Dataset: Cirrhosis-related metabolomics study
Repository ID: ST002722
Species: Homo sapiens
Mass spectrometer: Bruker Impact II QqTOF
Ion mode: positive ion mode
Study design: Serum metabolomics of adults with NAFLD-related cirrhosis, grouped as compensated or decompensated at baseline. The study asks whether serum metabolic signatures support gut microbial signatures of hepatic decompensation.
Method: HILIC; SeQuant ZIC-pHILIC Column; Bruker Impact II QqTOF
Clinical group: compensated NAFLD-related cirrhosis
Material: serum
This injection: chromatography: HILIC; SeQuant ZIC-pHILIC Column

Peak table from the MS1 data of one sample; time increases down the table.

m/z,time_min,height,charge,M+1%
153.071,0.18,5.3e2,-,-
119.091,0.22,4.6e2,-,-
89.063,0.27,5.8e2,-,-
136.067,0.27,5.7e2,-,-
117.096,0.30,5.7e2,-,-
368.074,0.30,4.9e2,-,-
682.493,0.31,6.7e2,-,-
296.123,0.31,6.4e2,-,-
340.043,0.32,5.4e2,-,-
229.205,0.32,5.2e2,-,-
107.075,0.37,4.7e2,-,-
723.948,0.38,4.6e2,-,-
391.295,0.38,4.5e2,-,-
128.087,0.39,7.1e2,-,-
199.175,0.42,5.8e2,-,-
378.096,0.42,4.3e2,-,-
246.212,0.45,8.2e2,-,-
240.060,0.45,5.1e2,-,-
73.068,0.47,7.2e2,-,-
115.092,0.47,6.1e2,-,-
376.346,0.47,5.6e2,-,-
265.009,0.47,1.1e3,-,-
251.996,0.47,6.7e2,-,-
115.116,0.51,1.3e3,-,-
296.124,0.51,7.1e2,-,-
185.159,0.54,4.8e2,-,-
364.055,0.55,6.4e2,-,-
153.071,0.55,6.3e2,-,-
360.326,0.55,3.9e2,-,-
163.138,0.57,7.4e2,-,-
403.100,0.57,6.4e2,-,-
152.087,0.57,6.3e2,-,-
251.192,0.57,4.5e2,-,-
433.252,0.58,7.6e2,-,-
345.214,0.58,6.2e2,-,-
283.269,0.58,5.4e2,-,-
146.086,0.58,4.6e2,-,-
344.234,0.62,6.9e2,-,-
200.172,0.62,5.8e2,-,-
128.076,0.64,7.2e2,-,-
